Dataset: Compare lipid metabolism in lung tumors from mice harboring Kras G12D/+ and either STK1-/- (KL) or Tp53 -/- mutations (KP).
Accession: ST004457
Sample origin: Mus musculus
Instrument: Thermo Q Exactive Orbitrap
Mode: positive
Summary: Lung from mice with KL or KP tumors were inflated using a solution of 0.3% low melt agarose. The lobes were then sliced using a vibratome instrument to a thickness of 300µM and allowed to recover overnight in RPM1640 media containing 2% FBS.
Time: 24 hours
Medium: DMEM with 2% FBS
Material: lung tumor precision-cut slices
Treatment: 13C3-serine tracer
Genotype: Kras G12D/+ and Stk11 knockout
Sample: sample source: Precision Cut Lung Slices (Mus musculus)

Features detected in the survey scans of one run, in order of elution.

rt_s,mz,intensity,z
771,1542.143,1.5e6,-
771,655.566,1.4e6,-
771,758.606,1.3e6,1
771,708.556,7.0e6,-
771,1626.241,4.5e6,1
771,805.680,1.7e6,1
771,691.529,8.7e5,-
771,1541.231,6.9e5,-
772,815.680,4.8e6,1
772,716.559,4.7e6,1
772,1557.232,2.9e6,-
772,1545.232,1.9e6,1
772,1565.234,1.7e6,1
772,849.624,1.4e6,-
772,1568.193,1.2e6,-
772,1583.283,1.0e6,1
772,605.528,7.7e5,-
772,1551.157,7.5e5,-
772,1622.331,7.6e6,1
772,1649.294,2.2e6,1
772,818.566,1.8e6,-
772,1543.148,1.4e6,-
772,861.617,1.2e6,-
772,1587.207,8.2e5,-
772,1529.236,7.1e5,-
772,771.627,6.8e5,-
772,793.631,6.1e5,-
773,766.611,4.8e6,1
773,1607.244,1.9e6,1
773,1589.236,1.4e6,1
773,802.677,6.6e5,-
773,724.564,5.9e5,-
773,709.560,4.1e6,-
773,1356.910,1.2e6,1
773,614.514,1.2e6,-
774,946.720,2.7e6,1
774,767.578,2.2e6,-
774,782.596,1.9e6,1
774,686.563,1.4e6,-
774,1625.340,1.4e6,1
774,770.559,1.0e6,-
774,939.667,8.4e5,-
774,1136.803,8.3e5,-
775,1339.883,4.9e6,1
775,867.717,3.3e6,-
775,605.455,1.8e6,1
775,1155.971,1.7e6,1
775,1603.245,8.7e5,1
775,768.616,7.2e5,-
775,623.544,6.8e5,-
776,869.724,9.9e5,-
776,1625.292,7.9e5,-
776,981.863,7.4e5,-
776,1361.865,6.1e5,-
776,972.735,6.6e6,1
776,820.585,2.2e6,1
776,761.626,1.6e6,-
776,619.586,1.4e6,-
776,938.664,1.1e6,-
776,577.519,8.2e5,-
776,525.488,7.0e5,-
777,828.691,2.3e6,1
777,847.624,1.7e6,1
777,790.576,1.7e6,1
777,601.575,1.3e6,-
777,954.724,9.2e5,1
777,566.514,7.7e5,-
777,743.578,6.8e5,-
777,798.719,6.3e5,-
777,742.537,6.0e5,-
777,826.632,1.8e6,1
777,865.710,1.5e6,-
777,1626.297,7.6e5,-
777,507.477,6.5e5,-
778,618.582,2.7e6,-
778,833.701,2.6e6,1
778,600.571,2.1e6,-
778,700.563,1.1e6,-
778,719.601,8.2e5,-
778,811.606,5.8e6,-
778,679.469,5.1e6,1
778,974.741,1.7e6,-
778,590.515,1.7e6,-
778,930.848,8.8e5,-
778,980.864,8.5e5,-
778,872.654,8.1e5,-
778,801.729,7.9e5,-
778,933.850,7.7e5,-
778,763.530,6.6e5,-
779,760.621,3.2e6,-
779,837.618,2.8e6,-
779,581.493,2.6e6,1
779,868.721,1.9e6,-
779,931.843,1.6e6,-
779,766.538,7.5e5,-
779,800.725,6.4e5,-
779,672.519,5.9e5,-
779,670.540,1.1e6,1
780,621.485,7.2e6,1
780,846.600,2.5e6,1
780,718.597,2.3e6,-
780,864.707,2.2e6,-
780,785.588,1.2e6,-
780,637.459,1.1e6,1
780,723.553,9.0e5,-
780,832.583,6.1e5,-
780,836.615,4.7e6,-
780,914.663,2.7e6,-
780,912.838,1.9e6,-
780,804.626,1.3e6,-
780,929.834,1.1e6,-
780,531.462,1.0e6,-
780,796.712,9.4e5,-
781,888.648,4.6e6,1
781,837.547,1.2e6,1
781,640.529,8.9e5,-
781,810.656,8.0e5,-
781,704.578,7.5e5,-
781,950.817,6.6e5,1
781,580.566,6.3e5,-
781,846.621,3.3e6,-
781,792.590,1.9e6,-
781,860.614,1.6e6,-
781,857.710,1.5e6,1
781,799.720,1.4e6,-
782,872.637,1.9e6,-
782,802.678,1.5e6,-
782,776.617,7.5e6,-
782,791.562,2.3e6,-
782,764.676,1.5e6,-
782,646.540,1.4e6,1
782,818.643,7.9e5,-
782,706.565,6.4e5,-
782,721.558,6.1e5,-
783,758.222,7.2e6,1
783,840.574,8.9e5,-
783,1256.002,6.4e5,1
783,848.652,4.9e6,1
783,804.591,3.7e6,1
783,742.574,1.4e6,-
783,878.684,1.3e6,1
783,932.846,1.0e6,-
783,676.562,8.2e5,-
783,860.806,7.8e5,-
783,754.537,7.7e5,-
784,704.559,7.5e6,1
784,756.591,6.7e6,1
784,655.470,5.3e6,1
784,777.620,4.2e6,1
784,689.644,3.7e6,1
784,767.686,2.5e6,1
784,792.699,1.3e6,-
784,873.640,1.2e6,-
784,1048.758,1.1e6,-
784,765.680,1.1e6,-
784,797.715,8.5e5,-
784,724.697,7.6e5,-
784,810.681,1.8e6,-
784,887.633,7.5e5,-
784,844.583,6.4e5,-
785,592.530,3.6e6,1
785,1232.004,1.6e6,1
785,695.601,1.4e6,-
785,780.554,9.4e5,-
785,756.552,2.6e6,1
785,948.735,9.6e5,1
785,1049.762,6.8e5,-
785,555.498,6.7e5,-
785,704.523,6.6e5,-
786,572.525,5.6e6,1
786,782.597,4.5e6,-
786,666.579,4.0e6,1
786,812.544,3.1e6,1
786,769.593,2.8e6,-
786,624.520,2.3e6,-
786,699.553,1.8e6,-
786,821.650,1.7e6,-
786,836.543,1.7e6,-
786,824.608,1.7e6,-
786,780.626,1.6e6,1
786,886.629,1.2e6,-
786,859.667,8.9e5,-
786,839.554,7.8e5,-
786,674.571,7.4e5,-
786,728.521,6.8e5,-
786,1193.825,6.6e5,-
787,642.545,6.2e6,1
787,649.519,5.5e6,1
787,790.693,4.8e6,1
787,790.559,3.6e6,-
787,954.849,2.3e6,1
787,705.485,1.6e6,1
787,707.577,1.4e6,-
787,652.562,1.0e6,-
787,762.528,1.0e6,-
787,739.527,9.0e5,-
787,624.556,8.6e5,-
787,926.817,7.9e5,-
787,818.590,6.5e5,-
787,781.556,6.5e5,-
787,648.505,5.9e5,-
787,631.470,7.8e6,1
787,1208.003,3.3e6,1
787,694.598,2.4e6,-
787,1276.354,2.3e6,1
787,568.530,2.2e6,-
787,622.540,1.9e6,1
787,810.637,8.3e5,-
787,845.609,7.9e5,-
787,1024.757,7.0e5,-
787,698.535,6.4e5,-
788,533.493,1.5e6,-
788,958.866,1.3e6,-
788,693.545,8.6e5,1
788,647.500,8.3e5,-
788,677.570,8.3e5,-
788,715.528,8.0e5,-
788,786.637,6.0e5,-
788,836.669,3.6e6,-
788,1122.774,3.4e6,1
788,770.604,3.1e6,-
788,829.679,2.5e6,1
788,706.575,2.2e6,-
788,882.791,1.4e6,-
788,850.659,8.3e5,-
788,822.654,7.4e5,-
789,913.842,1.4e6,-
789,1177.830,7.5e5,-
789,1341.899,7.4e5,1
789,872.616,1.9e6,1
789,800.617,9.7e5,-
789,915.851,6.1e5,-
790,1543.252,7.6e5,1
790,975.753,7.3e5,-
790,910.822,7.1e5,-
790,978.849,6.7e5,-
790,961.880,1.4e6,-
791,914.664,4.4e6,1
791,589.556,1.7e6,1
791,960.736,8.7e5,1
791,587.549,1.8e6,-
791,672.556,1.7e6,1
791,1460.143,1.7e6,1
791,622.604,1.5e6,1
791,1510.157,1.4e6,1
791,1000.758,1.3e6,1
791,770.570,6.8e5,-
791,651.554,6.6e5,-
791,801.621,6.2e5,-
792,825.684,6.5e6,1
792,802.573,2.2e6,1
792,703.574,1.5e6,-
792,808.667,8.4e5,-
792,809.587,7.1e5,-
792,770.563,6.5e5,-
792,815.555,6.3e5,-
792,806.604,2.6e6,-
792,681.485,2.3e6,1
792,960.877,2.1e6,-
792,1098.774,1.8e6,1
792,859.727,1.7e6,1
792,621.601,1.7e6,-
792,640.530,1.2e6,1
792,962.884,7.1e5,-
792,862.826,6.2e5,-
793,698.255,3.4e6,1
793,666.545,2.1e6,1
793,620.598,2.1e6,-
793,613.519,1.4e6,1
793,611.559,9.9e5,-
793,708.544,7.3e5,-
793,914.723,6.1e5,-
793,664.624,3.6e6,1
793,599.544,3.0e6,1
793,893.733,9.5e5,1
793,984.896,7.3e5,-
794,722.681,3.8e6,1
794,956.864,3.0e6,1
794,806.647,1.3e6,1
794,608.527,1.2e6,-
794,583.509,9.1e5,-
794,674.535,6.3e5,1
794,1039.737,6.1e5,-
794,848.616,6.2e6,1
794,766.655,3.1e6,1
794,775.668,2.0e6,1
794,626.572,1.1e6,-
794,1136.804,1.1e6,1
794,858.750,9.0e5,-
795,563.503,7.8e6,1
795,598.541,6.5e6,-
795,1074.774,3.9e6,1
795,959.874,2.7e6,-
795,846.638,2.6e6,1
795,657.485,1.9e6,1
795,882.831,1.6e6,-
795,621.485,1.5e6,1
795,932.808,1.4e6,-
795,777.648,1.2e6,-
795,826.571,1.0e6,-
795,883.794,8.9e5,-
795,614.587,8.5e5,-
795,594.545,6.9e5,-
795,924.800,6.4e5,-
795,896.638,6.3e5,-
795,914.849,6.3e5,-
795,857.808,6.2e5,-
795,868.846,6.2e5,1
795,916.833,6.2e5,-
795,718.610,1.7e6,1
795,828.647,1.2e6,-
795,682.635,1.1e6,1
795,632.598,9.4e5,-
795,604.602,9.2e5,-
795,1519.253,8.7e5,-
795,745.622,8.2e5,-
795,906.821,8.2e5,-
795,691.527,8.1e5,-
795,591.571,7.6e5,1
795,838.558,6.2e5,-
795,876.648,5.9e5,-
796,648.556,1.2e6,-
796,670.548,9.8e5,-
797,832.661,1.2e6,-
797,829.652,9.2e5,-
797,1520.254,8.2e5,-
797,650.535,8.2e5,-
797,890.723,7.5e5,-
798,801.685,4.8e6,1
798,792.671,4.7e6,1
798,850.668,3.2e6,1
798,1574.330,2.2e6,1
798,648.629,9.7e5,-
798,771.638,6.0e6,1
798,630.545,2.2e6,-
798,669.545,2.1e6,-
798,651.535,1.3e6,1
798,1561.299,1.1e6,1
798,630.618,1.0e6,1
798,1521.229,8.1e5,1
799,1050.774,1.5e6,-
799,1653.324,9.4e5,1
799,668.561,7.7e5,-
799,1587.314,2.1e6,1
799,830.606,2.1e6,-
799,748.587,1.2e6,1
799,1595.279,9.1e5,-
800,1637.332,9.6e5,1
800,1624.345,9.3e5,1
800,1602.295,7.7e5,-
800,1545.266,7.2e5,1
800,1547.244,1.7e6,1
800,631.549,1.2e6,-
800,846.704,8.6e5,-
800,773.645,8.0e5,-
800,1573.259,8.0e5,1
801,576.571,4.6e6,1
801,594.582,3.5e6,1
801,1679.341,1.6e6,1
801,1635.419,1.6e6,1
801,552.571,1.1e6,1
801,736.588,9.7e5,-
801,821.733,7.2e5,-
801,1520.218,6.2e5,-
801,1603.309,2.0e6,1
801,852.645,1.9e6,-
801,1648.342,1.5e6,1
801,1593.267,1.5e6,1
801,831.607,1.3e6,-
801,1637.852,1.1e6,1
801,1231.515,7.9e5,-
801,1546.231,6.4e5,-
802,1026.775,1.6e6,1
802,833.156,1.1e6,2
802,1242.508,7.5e5,-
802,825.748,7.0e5,-
803,853.651,7.0e5,-
804,824.614,5.4e6,1
804,851.640,3.2e6,-
804,542.514,8.0e5,-
804,618.545,6.0e6,1
804,848.651,5.9e6,1
804,756.589,5.1e6,1
804,888.646,1.1e6,-
804,754.575,9.4e5,-
804,912.837,9.3e5,1
804,792.555,8.0e5,-
804,784.584,7.0e5,-
804,846.728,6.0e5,-
805,880.775,3.1e6,-
805,626.635,1.5e6,-
805,794.643,1.1e6,1
805,525.488,8.9e5,-
805,818.699,6.4e5,-
805,648.620,1.7e6,-
805,902.808,1.5e6,-
805,608.625,1.2e6,-
805,938.852,8.9e5,-
805,645.564,8.1e5,-
805,797.626,7.1e5,-
